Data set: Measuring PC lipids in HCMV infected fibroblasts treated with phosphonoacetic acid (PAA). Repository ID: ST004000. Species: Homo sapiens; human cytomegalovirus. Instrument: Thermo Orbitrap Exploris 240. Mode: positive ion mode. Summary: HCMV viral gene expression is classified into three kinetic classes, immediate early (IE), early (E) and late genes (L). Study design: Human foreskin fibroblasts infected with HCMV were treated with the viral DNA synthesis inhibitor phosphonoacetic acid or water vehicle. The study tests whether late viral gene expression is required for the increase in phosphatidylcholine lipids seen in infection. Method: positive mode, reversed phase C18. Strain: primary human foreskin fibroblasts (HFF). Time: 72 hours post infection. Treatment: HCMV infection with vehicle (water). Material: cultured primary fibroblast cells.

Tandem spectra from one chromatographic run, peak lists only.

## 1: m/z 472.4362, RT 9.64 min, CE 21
Ion m/z & relative abundance \\
67.9246 & 35 \\
83.9535 & 37 \\
102.1279 & 100 \\
314.7364 & 43 \\
337.7452 & 42 \\
342.8634 & 39 \\

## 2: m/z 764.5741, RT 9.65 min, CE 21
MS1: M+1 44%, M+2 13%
Ion m/z & relative abundance \\
102.1276 & 100 \\
764.5737 & 39 \\

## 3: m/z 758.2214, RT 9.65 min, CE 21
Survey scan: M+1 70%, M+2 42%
Ion m/z & relative abundance \\
149.0449 & 9 \\
184.0734 & 27 \\
221.0845 & 8 \\
225.0426 & 4 \\
239.0958 & 5 \\
281.0506 & 13 \\
299.0613 & 26 \\
341.0189 & 8 \\
355.0696 & 10 \\
359.0282 & 12 \\
415.0362 & 7 \\
429.0890 & 9 \\
503.1066 & 10 \\
758.2220 & 100 \\

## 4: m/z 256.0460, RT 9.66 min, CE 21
Ion m/z & relative abundance \\
88.0756 & 9 \\
194.0092 & 62 \\
256.0460 & 100 \\

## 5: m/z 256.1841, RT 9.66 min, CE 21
Ion m/z & relative abundance \\
88.0756 & 1 \\
194.0093 & 6 \\
256.1840 & 100 \\

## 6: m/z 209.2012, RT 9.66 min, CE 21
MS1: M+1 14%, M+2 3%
Ion m/z & relative abundance \\
149.0233 & 4 \\
209.2011 & 100 \\

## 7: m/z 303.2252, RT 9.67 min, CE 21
Ion m/z & relative abundance \\
52.0781 & 11 \\
88.1123 & 11 \\
102.1277 & 100 \\
131.1121 & 10 \\

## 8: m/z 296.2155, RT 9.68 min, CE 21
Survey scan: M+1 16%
Ion m/z & relative abundance \\
125.1072 & 22 \\
207.1855 & 45 \\
296.2154 & 100 \\

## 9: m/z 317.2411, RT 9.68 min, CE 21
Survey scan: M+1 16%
Ion m/z & relative abundance \\
50.0556 & 9 \\
64.0050 & 10 \\
70.9234 & 11 \\
79.1121 & 11 \\
102.1277 & 100 \\
127.9874 & 9 \\
132.8221 & 9 \\
218.9069 & 10 \\
229.1501 & 11 \\
233.8661 & 10 \\
314.2475 & 11 \\

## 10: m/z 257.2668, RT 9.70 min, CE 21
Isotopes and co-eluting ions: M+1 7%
Ion m/z & relative abundance \\
147.1038 & 1 \\
195.0129 & 2 \\
196.0055 & 1 \\
237.8345 & 1 \\
240.1839 & 1 \\
257.2668 & 100 \\

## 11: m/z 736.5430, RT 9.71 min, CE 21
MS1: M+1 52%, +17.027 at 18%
Ion m/z & relative abundance \\
131.8386 & 2 \\
215.9162 & 2 \\
385.6711 & 2 \\
402.7696 & 2 \\
495.2639 & 6 \\
551.3290 & 10 \\
607.3898 & 14 \\
646.9182 & 2 \\
647.6527 & 2 \\
663.4542 & 11 \\
736.5422 & 100 \\

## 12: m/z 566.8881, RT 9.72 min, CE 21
Ion m/z & relative abundance \\
158.9640 & 46 \\
281.2953 & 45 \\
282.2787 & 79 \\
282.2990 & 53 \\
283.2825 & 60 \\
299.3058 & 49 \\
300.3088 & 64 \\
309.3254 & 36 \\
310.3097 & 59 \\
310.3299 & 52 \\
311.3138 & 100 \\
327.3365 & 73 \\
328.3400 & 86 \\
430.9125 & 33 \\

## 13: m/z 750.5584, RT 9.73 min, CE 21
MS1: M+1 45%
Ion m/z & relative abundance \\
88.1120 & 100 \\
750.5582 & 61 \\

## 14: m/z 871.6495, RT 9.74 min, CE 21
Ion m/z & relative abundance \\
127.9407 & 5 \\
140.1496 & 5 \\
184.0733 & 100 \\
184.0959 & 5 \\
185.0762 & 4 \\
209.2012 & 50 \\
275.1926 & 5 \\
380.0309 & 5 \\
528.4042 & 6 \\
623.0721 & 6 \\
827.9576 & 6 \\

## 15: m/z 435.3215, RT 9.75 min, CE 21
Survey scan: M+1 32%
Ion m/z & relative abundance \\
163.0553 & 18 \\
164.8663 & 19 \\
175.0099 & 19 \\
202.0657 & 33 \\
203.0851 & 100 \\
274.7055 & 20 \\
279.8861 & 21 \\
435.3240 & 88 \\

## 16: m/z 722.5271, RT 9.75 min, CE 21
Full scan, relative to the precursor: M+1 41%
Ion m/z & relative abundance \\
123.1175 & 2 \\
204.1656 & 2 \\
264.2684 & 4 \\
328.9561 & 2 \\
495.2657 & 11 \\
551.3275 & 22 \\
607.3912 & 31 \\
608.3925 & 2 \\
637.9812 & 2 \\
660.6646 & 8 \\
663.4522 & 31 \\
664.4576 & 3 \\
678.6740 & 3 \\
722.5267 & 100 \\

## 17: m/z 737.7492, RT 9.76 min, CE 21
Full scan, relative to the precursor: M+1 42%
Ion m/z & relative abundance \\
80.9685 & 33 \\
195.1402 & 43 \\
235.7308 & 35 \\
264.2704 & 41 \\
552.3319 & 71 \\
608.3942 & 79 \\
664.4582 & 100 \\

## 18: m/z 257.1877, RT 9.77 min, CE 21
Ion m/z & relative abundance \\
76.8943 & 1 \\
134.0885 & 2 \\
190.8284 & 1 \\
195.0122 & 3 \\
196.0051 & 1 \\
217.1739 & 1 \\
257.1875 & 100 \\

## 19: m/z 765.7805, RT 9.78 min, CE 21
Ion m/z & relative abundance \\
88.1119 & 3 \\
102.1276 & 100 \\
103.1309 & 14 \\
203.0853 & 3 \\

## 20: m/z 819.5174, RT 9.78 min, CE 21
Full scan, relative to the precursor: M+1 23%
Ion m/z & relative abundance \\
137.1693 & 82 \\
156.1383 & 83 \\
184.0732 & 100 \\
202.0661 & 83 \\
231.8191 & 71 \\
470.7264 & 91 \\
594.4462 & 73 \\
634.5797 & 95 \\
653.6829 & 74 \\
812.1475 & 81 \\

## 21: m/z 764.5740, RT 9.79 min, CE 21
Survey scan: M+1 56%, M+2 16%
Ion m/z & relative abundance \\
102.1276 & 100 \\
764.5736 & 41 \\

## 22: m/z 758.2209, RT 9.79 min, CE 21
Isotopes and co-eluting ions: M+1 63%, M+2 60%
Ion m/z & relative abundance \\
149.0446 & 5 \\
184.0733 & 33 \\
221.0840 & 6 \\
225.0427 & 4 \\
239.0949 & 9 \\
281.0507 & 15 \\
299.0617 & 27 \\
341.0182 & 4 \\
355.0696 & 17 \\
359.0280 & 14 \\
415.0367 & 18 \\
429.0878 & 11 \\
503.1043 & 16 \\
758.2211 & 100 \\

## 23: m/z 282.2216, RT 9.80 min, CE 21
Ion m/z & relative abundance \\
52.2754 & 5 \\
79.5098 & 4 \\
84.7285 & 4 \\
94.8154 & 4 \\
99.3631 & 4 \\
102.5513 & 5 \\
107.5802 & 4 \\
114.3894 & 4 \\
134.3757 & 4 \\
137.4238 & 4 \\
209.4165 & 5 \\
282.2218 & 100 \\

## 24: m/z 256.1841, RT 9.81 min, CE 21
Ion m/z & relative abundance \\
125.1072 & 1 \\
194.0093 & 6 \\
256.1841 & 100 \\

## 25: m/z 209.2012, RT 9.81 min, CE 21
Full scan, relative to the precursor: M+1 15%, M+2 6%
Ion m/z & relative abundance \\
149.0233 & 5 \\
167.0338 & 1 \\
209.2011 & 100 \\

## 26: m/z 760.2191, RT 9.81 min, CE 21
Ion m/z & relative abundance \\
184.0733 & 100 \\
221.0843 & 2 \\
281.0520 & 3 \\
299.0616 & 5 \\
301.0586 & 3 \\
431.0867 & 4 \\
733.0925 & 2 \\
760.2207 & 36 \\

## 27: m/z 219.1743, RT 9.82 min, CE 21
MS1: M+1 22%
Ion m/z & relative abundance \\
73.8865 & 2 \\
99.8727 & 3 \\
177.0911 & 3 \\
219.1742 & 100 \\

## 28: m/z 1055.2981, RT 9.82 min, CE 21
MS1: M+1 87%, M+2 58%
Ion m/z & relative abundance \\
149.0448 & 37 \\
221.0843 & 65 \\
225.0423 & 32 \\
239.0948 & 36 \\
281.0512 & 41 \\
299.0618 & 68 \\
300.0616 & 24 \\
341.0175 & 22 \\
355.0698 & 100 \\
356.0711 & 59 \\
357.0670 & 47 \\
359.0288 & 31 \\
415.0365 & 26 \\
429.0885 & 31 \\

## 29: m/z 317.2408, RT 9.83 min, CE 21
Ion m/z & relative abundance \\
58.9273 & 10 \\
102.1277 & 100 \\
185.9330 & 11 \\
215.7459 & 12 \\

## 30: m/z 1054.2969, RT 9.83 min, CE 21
Ion m/z & relative abundance \\
149.0448 & 7 \\
221.0842 & 15 \\
225.0429 & 8 \\
239.0948 & 12 \\
281.0510 & 12 \\
285.0099 & 3 \\
299.0617 & 21 \\
341.0176 & 8 \\
355.0699 & 41 \\
359.0284 & 11 \\
415.0367 & 9 \\
429.0886 & 14 \\
503.1064 & 6 \\
1054.2966 & 100 \\

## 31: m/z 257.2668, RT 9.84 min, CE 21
Ion m/z & relative abundance \\
116.9747 & 1 \\
180.9226 & 1 \\
195.0124 & 2 \\
201.1520 & 1 \\
257.2668 & 100 \\

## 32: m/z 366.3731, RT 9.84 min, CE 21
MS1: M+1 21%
Ion m/z & relative abundance \\
284.2949 & 7 \\
366.3730 & 100 \\

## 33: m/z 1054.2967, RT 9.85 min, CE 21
Ion m/z & relative abundance \\
149.0451 & 45 \\
167.9937 & 100 \\
221.0847 & 52 \\
301.0585 & 49 \\
342.0179 & 42 \\
355.0708 & 56 \\
356.0714 & 61 \\
357.0676 & 45 \\
358.0657 & 45 \\
431.0869 & 42 \\
541.9076 & 38 \\
829.8885 & 37 \\
1040.7397 & 74 \\
1041.7477 & 44 \\

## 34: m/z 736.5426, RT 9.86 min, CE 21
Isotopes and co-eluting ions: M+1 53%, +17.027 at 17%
Ion m/z & relative abundance \\
108.0083 & 2 \\
242.8268 & 3 \\
418.0513 & 2 \\
422.7440 & 2 \\
495.2663 & 4 \\
551.3276 & 11 \\
607.3889 & 16 \\
663.4520 & 14 \\
736.5419 & 100 \\

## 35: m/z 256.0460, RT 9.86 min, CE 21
Ion m/z & relative abundance \\
88.0757 & 7 \\
194.0094 & 56 \\
256.0461 & 100 \\

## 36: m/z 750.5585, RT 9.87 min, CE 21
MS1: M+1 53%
Ion m/z & relative abundance \\
88.1120 & 100 \\
750.5585 & 60 \\

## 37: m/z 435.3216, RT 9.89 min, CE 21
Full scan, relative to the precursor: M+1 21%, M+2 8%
Ion m/z & relative abundance \\
65.9599 & 30 \\
72.0560 & 29 \\
87.8716 & 36 \\
177.8601 & 32 \\
242.0315 & 32 \\
288.7914 & 31 \\
435.3244 & 100 \\

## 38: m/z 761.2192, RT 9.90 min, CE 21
Ion m/z & relative abundance \\
80.9478 & 3 \\
184.0733 & 100 \\
185.0765 & 7 \\
299.0622 & 3 \\
300.0606 & 2 \\
361.0276 & 2 \\
761.2213 & 20 \\

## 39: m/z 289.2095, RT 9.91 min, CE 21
Ion m/z & relative abundance \\
88.1121 & 100 \\
120.0064 & 15 \\
158.9642 & 16 \\
271.2771 & 16 \\

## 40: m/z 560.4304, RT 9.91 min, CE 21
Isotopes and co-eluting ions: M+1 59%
Ion m/z & relative abundance \\
65.9714 & 37 \\
83.0433 & 30 \\
87.9381 & 31 \\
88.1117 & 31 \\
126.9780 & 27 \\
147.8525 & 33 \\
158.9642 & 100 \\
237.0686 & 34 \\
288.9213 & 34 \\
340.0086 & 30 \\
421.2988 & 32 \\

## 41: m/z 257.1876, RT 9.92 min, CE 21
Ion m/z & relative abundance \\
143.8606 & 1 \\
195.0134 & 2 \\
213.0465 & 1 \\
227.0388 & 1 \\
257.1876 & 100 \\

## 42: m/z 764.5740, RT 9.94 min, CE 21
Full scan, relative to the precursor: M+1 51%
Ion m/z & relative abundance \\
102.1277 & 100 \\
764.5742 & 38 \\

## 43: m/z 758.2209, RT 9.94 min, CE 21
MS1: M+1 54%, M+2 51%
Ion m/z & relative abundance \\
149.0449 & 11 \\
184.0735 & 26 \\
221.0840 & 6 \\
225.0430 & 6 \\
281.0517 & 15 \\
295.1040 & 4 \\
299.0618 & 29 \\
341.0176 & 5 \\
355.0695 & 14 \\
359.0295 & 10 \\
415.0369 & 7 \\
429.0894 & 13 \\
503.1072 & 11 \\
758.2218 & 100 \\

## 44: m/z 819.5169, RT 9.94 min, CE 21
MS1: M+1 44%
Ion m/z & relative abundance \\
92.9570 & 60 \\
94.9119 & 57 \\
126.8945 & 70 \\
184.0735 & 100 \\
287.8885 & 62 \\
603.0577 & 65 \\
695.2282 & 72 \\
754.9798 & 64 \\

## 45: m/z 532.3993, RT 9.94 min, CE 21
Ion m/z & relative abundance \\
142.1228 & 67 \\
197.0169 & 27 \\
203.0854 & 100 \\
276.2021 & 20 \\
305.2055 & 20 \\
312.0202 & 21 \\

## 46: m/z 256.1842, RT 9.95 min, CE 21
Ion m/z & relative abundance \\
125.1072 & 1 \\
194.0092 & 5 \\
256.1841 & 100 \\

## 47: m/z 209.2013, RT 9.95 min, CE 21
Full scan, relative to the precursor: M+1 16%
Ion m/z & relative abundance \\
149.0233 & 5 \\
167.0339 & 1 \\
209.2011 & 100 \\

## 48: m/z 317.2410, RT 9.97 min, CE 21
Ion m/z & relative abundance \\
52.8469 & 12 \\
53.5987 & 11 \\
54.4011 & 10 \\
56.8489 & 11 \\
61.3616 & 11 \\
78.6079 & 10 \\
99.5799 & 11 \\
102.1276 & 100 \\

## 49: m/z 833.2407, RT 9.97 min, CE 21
Ion m/z & relative abundance \\
137.1544 & 8 \\
158.9641 & 10 \\
170.1544 & 15 \\
170.1903 & 12 \\
184.0733 & 42 \\
256.1868 & 8 \\
281.0511 & 14 \\
299.0616 & 15 \\
300.0631 & 8 \\
355.0434 & 7 \\
355.0702 & 34 \\
356.0701 & 17 \\
450.3375 & 8 \\
833.2402 & 100 \\

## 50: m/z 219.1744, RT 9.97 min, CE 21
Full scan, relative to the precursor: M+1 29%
Ion m/z & relative abundance \\
65.0199 & 3 \\
117.9507 & 2 \\
151.9413 & 2 \\
219.1742 & 100 \\

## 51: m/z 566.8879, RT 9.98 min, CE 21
Ion m/z & relative abundance \\
158.9642 & 100 \\
281.2956 & 75 \\
282.2781 & 65 \\
282.2987 & 64 \\
283.2825 & 97 \\
299.3062 & 47 \\
300.3085 & 64 \\
309.3257 & 31 \\
310.3089 & 52 \\
311.3145 & 95 \\
327.3386 & 49 \\
328.3405 & 60 \\
358.3767 & 28 \\
430.9153 & 66 \\

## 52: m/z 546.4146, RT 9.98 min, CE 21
Ion m/z & relative abundance \\
109.9341 & 47 \\
156.1386 & 100 \\
271.3258 & 58 \\
384.9524 & 54 \\

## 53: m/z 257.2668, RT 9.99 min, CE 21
Ion m/z & relative abundance \\
71.9239 & 1 \\
84.0282 & 1 \\
100.8569 & 1 \\
106.1387 & 1 \\
137.8717 & 1 \\
151.1323 & 1 \\
158.0852 & 1 \\
195.0122 & 2 \\
196.0048 & 2 \\
227.2663 & 1 \\
257.2668 & 100 \\

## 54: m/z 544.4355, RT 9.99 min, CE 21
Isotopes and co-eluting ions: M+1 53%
Ion m/z & relative abundance \\
63.0106 & 65 \\
78.9602 & 65 \\
158.9641 & 100 \\
227.0831 & 99 \\
328.6869 & 58 \\
359.1983 & 60 \\
424.4575 & 65 \\
490.1569 & 64 \\

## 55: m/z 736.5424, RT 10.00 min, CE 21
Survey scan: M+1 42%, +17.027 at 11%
Ion m/z & relative abundance \\
100.9555 & 2 \\
190.2067 & 2 \\
246.9973 & 3 \\
494.5778 & 3 \\
495.2656 & 6 \\
531.5693 & 2 \\
551.3282 & 8 \\
607.3924 & 13 \\
663.4531 & 11 \\
736.5421 & 100 \\

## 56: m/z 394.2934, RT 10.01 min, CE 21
Ion m/z & relative abundance \\
55.9744 & 59 \\
56.9562 & 58 \\
111.0680 & 53 \\
149.0229 & 89 \\
150.0261 & 90 \\
151.0286 & 61 \\
195.8477 & 53 \\
209.1169 & 91 \\
301.7642 & 46 \\
394.2980 & 100 \\

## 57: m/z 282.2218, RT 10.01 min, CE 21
Ion m/z & relative abundance \\
201.0670 & 4 \\
274.3125 & 5 \\
282.2219 & 100 \\

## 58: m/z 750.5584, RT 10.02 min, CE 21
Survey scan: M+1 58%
Ion m/z & relative abundance \\
88.1120 & 100 \\
750.5584 & 58 \\

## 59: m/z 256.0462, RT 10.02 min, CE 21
Ion m/z & relative abundance \\
125.1075 & 10 \\
194.0092 & 66 \\
256.0460 & 100 \\

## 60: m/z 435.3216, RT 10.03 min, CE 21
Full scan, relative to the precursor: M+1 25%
Ion m/z & relative abundance \\
76.1054 & 25 \\
90.8687 & 27 \\
106.0887 & 25 \\
134.0342 & 25 \\
207.8137 & 27 \\
214.0626 & 28 \\
388.1882 & 25 \\
435.3247 & 100 \\

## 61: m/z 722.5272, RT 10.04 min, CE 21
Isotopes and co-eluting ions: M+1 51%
Ion m/z & relative abundance \\
157.8112 & 2 \\
343.2032 & 2 \\
423.3832 & 3 \\
473.8719 & 2 \\
495.2657 & 10 \\
551.3265 & 19 \\
607.3907 & 32 \\
663.4527 & 34 \\
664.4558 & 2 \\
676.9653 & 2 \\
687.6275 & 2 \\
693.4041 & 2 \\
722.5263 & 100 \\

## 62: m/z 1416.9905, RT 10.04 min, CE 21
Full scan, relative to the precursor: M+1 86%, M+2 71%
Ion m/z & relative abundance \\
365.1044 & 38 \\
487.7107 & 35 \\
547.4694 & 70 \\
573.4874 & 100 \\
575.5020 & 85 \\
703.5961 & 37 \\
816.2870 & 35 \\
1157.5968 & 43 \\
1356.1885 & 49 \\
1364.5814 & 39 \\

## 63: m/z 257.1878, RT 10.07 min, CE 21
Ion m/z & relative abundance \\
60.0898 & 1 \\
195.0119 & 2 \\
196.0053 & 2 \\
202.0779 & 6 \\
257.1877 & 100 \\

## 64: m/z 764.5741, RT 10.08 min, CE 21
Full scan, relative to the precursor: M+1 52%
Ion m/z & relative abundance \\
102.1277 & 100 \\
764.5742 & 38 \\

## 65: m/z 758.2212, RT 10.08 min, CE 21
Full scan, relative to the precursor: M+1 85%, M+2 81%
Ion m/z & relative abundance \\
149.0451 & 8 \\
184.0732 & 27 \\
202.0779 & 16 \\
221.0845 & 8 \\
225.0432 & 7 \\
281.0517 & 16 \\
299.0616 & 30 \\
341.0187 & 9 \\
355.0703 & 15 \\
359.0294 & 17 \\
415.0376 & 13 \\
429.0881 & 12 \\
503.1085 & 13 \\
758.2224 & 100 \\

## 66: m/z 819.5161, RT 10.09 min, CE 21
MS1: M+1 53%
Ion m/z & relative abundance \\
106.9539 & 16 \\
118.9175 & 19 \\
156.1748 & 31 \\
164.1129 & 18 \\
184.0732 & 19 \\
202.0614 & 16 \\
202.0780 & 100 \\
262.1118 & 16 \\
612.9846 & 21 \\
648.0371 & 16 \\
713.4004 & 15 \\
731.7873 & 18 \\
732.1230 & 18 \\
732.3253 & 16 \\

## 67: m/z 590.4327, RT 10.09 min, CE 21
Ion m/z & relative abundance \\
102.1277 & 100 \\
133.9563 & 17 \\
202.0780 & 93 \\
354.3896 & 17 \\
436.3676 & 17 \\
452.9925 & 17 \\

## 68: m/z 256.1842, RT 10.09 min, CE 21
Ion m/z & relative abundance \\
88.0757 & 1 \\
194.0093 & 5 \\
202.0780 & 1 \\
256.1841 & 100 \\

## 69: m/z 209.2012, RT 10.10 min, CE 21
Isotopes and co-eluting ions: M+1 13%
Ion m/z & relative abundance \\
149.0233 & 5 \\
202.0779 & 1 \\
209.2011 & 100 \\

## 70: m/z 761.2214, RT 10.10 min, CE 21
Ion m/z & relative abundance \\
80.9479 & 2 \\
158.9646 & 4 \\
184.0733 & 100 \\
185.0771 & 4 \\
202.0779 & 10 \\
299.0623 & 2 \\
506.1019 & 2 \\
761.2220 & 17 \\

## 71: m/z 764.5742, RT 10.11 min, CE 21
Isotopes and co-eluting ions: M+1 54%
Ion m/z & relative abundance \\
102.1278 & 100 \\
103.1312 & 24 \\
107.1282 & 9 \\
123.1196 & 11 \\
477.3647 & 10 \\
574.9102 & 10 \\

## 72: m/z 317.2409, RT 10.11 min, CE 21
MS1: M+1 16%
Ion m/z & relative abundance \\
74.0095 & 9 \\
75.1006 & 8 \\
101.1287 & 9 \\
102.1276 & 100 \\
206.8376 & 11 \\
299.1622 & 9 \\

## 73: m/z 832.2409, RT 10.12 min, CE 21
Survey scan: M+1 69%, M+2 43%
Ion m/z & relative abundance \\
149.0450 & 13 \\
170.1541 & 10 \\
184.0735 & 77 \\
221.0848 & 16 \\
274.1080 & 6 \\
281.0517 & 9 \\
299.0617 & 14 \\
355.0706 & 62 \\
359.0300 & 9 \\
411.4904 & 8 \\
415.0374 & 9 \\
441.9194 & 7 \\
483.6811 & 8 \\
832.2385 & 100 \\

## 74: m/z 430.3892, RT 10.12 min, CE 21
Ion m/z & relative abundance \\
60.0808 & 14 \\
64.9774 & 12 \\
99.0925 & 4 \\
117.1152 & 4 \\
158.9640 & 100 \\
184.0105 & 4 \\
215.0318 & 4 \\
311.2959 & 5 \\
339.8980 & 5 \\
430.3886 & 10 \\

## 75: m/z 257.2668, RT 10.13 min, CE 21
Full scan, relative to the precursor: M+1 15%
Ion m/z & relative abundance \\
51.0029 & 1 \\
73.0387 & 1 \\
83.0854 & 1 \\
195.0126 & 4 \\
196.0048 & 2 \\
241.9278 & 1 \\
257.2669 & 100 \\

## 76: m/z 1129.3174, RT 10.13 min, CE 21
Ion m/z & relative abundance \\
149.0448 & 31 \\
221.0844 & 64 \\
225.0434 & 31 \\
239.0952 & 35 \\
281.0507 & 39 \\
299.0616 & 59 \\
341.0178 & 26 \\
355.0698 & 100 \\
356.0706 & 39 \\
357.0671 & 33 \\
359.0282 & 40 \\
429.0890 & 49 \\
430.0884 & 29 \\
431.0863 & 30 \\

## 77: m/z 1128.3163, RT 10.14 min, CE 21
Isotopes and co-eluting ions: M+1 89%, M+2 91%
Ion m/z & relative abundance \\
149.0449 & 7 \\
221.0842 & 15 \\
225.0429 & 8 \\
239.0948 & 10 \\
281.0509 & 9 \\
285.0091 & 4 \\
299.0617 & 15 \\
341.0176 & 8 \\
355.0699 & 32 \\
359.0284 & 12 \\
415.0373 & 5 \\
429.0884 & 19 \\
503.1075 & 4 \\
1128.3152 & 100 \\

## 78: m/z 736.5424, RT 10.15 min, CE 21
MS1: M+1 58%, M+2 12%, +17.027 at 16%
Ion m/z & relative abundance \\
80.1077 & 2 \\
92.0139 & 2 \\
495.2648 & 3 \\
551.3288 & 6 \\
554.5727 & 3 \\
607.3911 & 13 \\
663.4543 & 12 \\
736.5431 & 100 \\

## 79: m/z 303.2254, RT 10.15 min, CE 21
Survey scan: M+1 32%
Ion m/z & relative abundance \\
71.9559 & 9 \\
78.9947 & 10 \\
102.1277 & 100 \\
128.8313 & 10 \\
134.0989 & 10 \\
140.8669 & 13 \\
202.0654 & 18 \\
231.1333 & 11 \\

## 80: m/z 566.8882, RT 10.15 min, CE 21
Ion m/z & relative abundance \\
158.9644 & 73 \\
281.2949 & 31 \\
282.2795 & 54 \\
282.2983 & 31 \\
283.2830 & 100 \\
299.3047 & 58 \\
300.3091 & 56 \\
309.3260 & 34 \\
310.3103 & 57 \\
310.3302 & 53 \\
311.3140 & 88 \\
327.3359 & 52 \\
328.3409 & 73 \\
430.9143 & 48 \\

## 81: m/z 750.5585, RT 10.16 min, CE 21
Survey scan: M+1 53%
Ion m/z & relative abundance \\
88.1120 & 100 \\
750.5586 & 55 \\

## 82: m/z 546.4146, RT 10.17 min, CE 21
Ion m/z & relative abundance \\
156.1385 & 100 \\
164.8291 & 65 \\
217.0931 & 46 \\
245.2380 & 55 \\
343.1300 & 53 \\
471.4355 & 49 \\

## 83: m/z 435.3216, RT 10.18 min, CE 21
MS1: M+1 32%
Ion m/z & relative abundance \\
52.8618 & 28 \\
53.7616 & 27 \\
54.2988 & 35 \\
63.8260 & 34 \\
107.4891 & 32 \\
209.1174 & 30 \\
221.0880 & 29 \\
295.4158 & 34 \\
435.3250 & 100 \\

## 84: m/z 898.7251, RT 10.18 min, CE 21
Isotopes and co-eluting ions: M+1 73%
Ion m/z & relative abundance \\
184.0733 & 100 \\
898.7265 & 81 \\

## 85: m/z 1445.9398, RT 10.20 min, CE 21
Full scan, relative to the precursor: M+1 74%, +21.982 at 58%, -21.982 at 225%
Ion m/z & relative abundance \\
164.0218 & 2 \\
203.0852 & 11 \\
278.9403 & 10 \\
296.9503 & 9 \\
575.5045 & 11 \\
592.7767 & 2 \\
717.4384 & 3 \\
785.6050 & 2 \\
843.4161 & 3 \\
853.4312 & 16 \\
871.4467 & 22 \\
899.4783 & 4 \\
1047.6240 & 2 \\
1445.9402 & 100 \\

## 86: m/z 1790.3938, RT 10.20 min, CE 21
Ion m/z & relative abundance \\
160.3350 & 100 \\
198.2677 & 86 \\
201.8974 & 82 \\
204.5925 & 67 \\
281.0557 & 76 \\
292.0502 & 70 \\
351.1284 & 82 \\
588.2878 & 80 \\
604.4218 & 78 \\
694.8982 & 77 \\
760.9414 & 79 \\
798.7727 & 79 \\
830.7041 & 73 \\

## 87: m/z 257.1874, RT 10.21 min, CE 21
Ion m/z & relative abundance \\
60.0323 & 2 \\
65.0496 & 1 \\
77.9712 & 1 \\
87.9154 & 1 \\
97.8787 & 1 \\
195.0121 & 4 \\
196.0056 & 1 \\
203.0853 & 6 \\
226.2304 & 1 \\
257.1876 & 100 \\

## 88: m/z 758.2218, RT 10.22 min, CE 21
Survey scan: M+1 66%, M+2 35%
Ion m/z & relative abundance \\
149.0450 & 9 \\
184.0731 & 28 \\
221.0846 & 9 \\
225.0431 & 8 \\
239.0944 & 6 \\
281.0512 & 13 \\
299.0617 & 37 \\
341.0187 & 10 \\
355.0701 & 13 \\
359.0287 & 15 \\
415.0363 & 14 \\
429.0879 & 10 \\
503.1081 & 11 \\
758.2217 & 100 \\

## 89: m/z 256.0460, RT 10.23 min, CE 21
Ion m/z & relative abundance \\
88.0757 & 7 \\
125.1072 & 11 \\
194.0091 & 62 \\
256.0461 & 100 \\

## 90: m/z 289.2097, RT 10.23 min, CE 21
Ion m/z & relative abundance \\
84.9098 & 16 \\
88.1120 & 100 \\
154.8254 & 15 \\
260.2571 & 15 \\

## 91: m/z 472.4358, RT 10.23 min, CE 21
Ion m/z & relative abundance \\
102.1275 & 100 \\
122.9409 & 50 \\
178.8189 & 55 \\
353.1517 & 47 \\
458.5533 & 43 \\
